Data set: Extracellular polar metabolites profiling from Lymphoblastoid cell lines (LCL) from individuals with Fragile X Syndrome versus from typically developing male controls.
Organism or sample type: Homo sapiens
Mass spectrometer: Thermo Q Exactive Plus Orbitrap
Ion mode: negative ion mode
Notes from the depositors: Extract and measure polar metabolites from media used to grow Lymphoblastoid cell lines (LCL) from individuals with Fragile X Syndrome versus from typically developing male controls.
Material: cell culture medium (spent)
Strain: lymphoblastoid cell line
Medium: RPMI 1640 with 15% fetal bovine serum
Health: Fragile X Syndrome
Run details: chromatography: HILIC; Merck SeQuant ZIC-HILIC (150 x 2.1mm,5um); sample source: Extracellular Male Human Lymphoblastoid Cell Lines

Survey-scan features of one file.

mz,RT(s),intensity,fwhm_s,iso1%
149.035,903,5.3e4,16,-
148.062,903,4.7e4,10,-
153.030,907,4.5e4,34,-
172.051,907,4.5e4,15,-
78.958,909,2.4e5,7,-
117.020,909,9.6e4,13,-
135.030,909,8.5e4,7,-
212.057,909,5.2e4,12,-
118.003,909,5.1e4,12,-
180.077,909,4.3e4,12,-
94.992,910,2.6e5,123,-
114.933,910,2.2e5,89,-
94.003,910,8.1e4,6,-
121.028,916,3.4e5,104,-
96.976,919,1.4e5,29,-
164.115,919,4.2e4,95,-
93.008,921,3.6e5,6,-
81.044,921,2.7e5,143,-
147.030,921,1.4e5,6,-
225.089,921,1.2e5,3,-
94.003,921,1.2e5,7,-
188.057,921,1.2e5,12,-
228.089,921,1.0e5,6,3
199.062,921,1.0e5,9,-
204.088,921,9.9e4,9,-
172.051,921,9.7e4,9,-
135.019,921,9.4e4,10,-
218.068,921,8.8e4,6,-
177.041,921,8.8e4,7,-
169.051,921,8.7e4,9,-
170.046,921,8.5e4,9,-
240.089,921,8.2e4,3,-
135.067,921,8.2e4,10,-
137.046,921,8.0e4,9,-
212.057,921,7.9e4,6,-
143.035,921,7.9e4,4,-
211.073,921,7.5e4,10,-
230.104,921,7.5e4,3,-
232.084,921,7.4e4,3,-
226.073,921,7.3e4,3,-
149.035,921,7.1e4,7,-
176.057,921,7.0e4,9,-
104.024,921,6.9e4,7,-
243.100,921,6.8e4,3,-
155.035,921,6.7e4,10,-
199.073,921,6.7e4,10,-
176.082,921,6.5e4,7,-
237.089,921,6.4e4,3,-
229.084,921,6.4e4,3,-
220.083,921,6.4e4,3,-
241.084,921,6.1e4,3,-
223.073,921,6.1e4,4,-
153.030,921,6.0e4,7,-
244.084,921,5.8e4,3,-
163.050,921,5.8e4,7,-
132.039,921,5.6e4,4,-
230.068,921,5.4e4,4,-
79.029,921,5.3e4,7,-
126.030,921,5.1e4,10,-
182.056,921,5.0e4,4,-
207.088,921,5.0e4,6,-
94.040,921,4.9e4,6,-
246.100,921,4.8e4,3,-
167.045,921,4.8e4,4,-
271.095,921,4.8e4,4,-
224.094,921,4.6e4,3,-
231.088,921,4.5e4,4,-
227.068,921,4.4e4,4,-
136.039,921,4.3e4,53,-
78.958,922,2.0e5,15,-
134.894,925,2.5e5,15,-
76.990,925,4.3e4,12,-
117.020,934,9.7e4,6,-
149.035,934,6.9e4,13,-
146.054,934,6.4e4,18,-
220.083,934,6.2e4,3,-
117.045,934,5.7e4,7,-
126.030,934,5.6e4,18,-
148.062,934,5.5e4,18,-
246.100,934,5.4e4,4,-
230.068,934,5.4e4,4,-
104.024,934,4.9e4,6,-
177.041,934,4.8e4,7,-
212.057,934,4.8e4,6,-
219.088,934,4.7e4,7,-
95.060,934,4.5e4,53,-
218.068,934,4.4e4,6,-
94.040,934,4.3e4,9,-
207.088,934,4.2e4,9,-
119.035,934,4.2e4,10,-
115.039,935,2.3e5,364,-
91.021,938,2.6e5,308,-
115.029,938,4.9e4,7,-
256.084,938,4.2e4,4,-
143.035,938,4.1e4,10,-
161.913,946,8.2e4,105,-
160.892,950,4.3e4,38,-
143.035,951,5.0e4,7,-
94.003,957,1.2e5,12,-
143.035,959,6.0e4,26,-
212.057,959,5.0e4,28,-
215.093,959,4.6e4,26,-
256.084,959,4.5e4,4,-
143.107,965,3.4e5,61,-
132.039,966,6.0e4,28,-
170.046,966,5.0e4,15,-
104.024,970,4.8e4,25,-
84.019,975,5.7e4,15,-
97.003,975,5.2e4,32,-
118.003,975,4.9e4,13,-
117.045,975,4.6e4,35,-
174.041,975,4.1e4,7,-
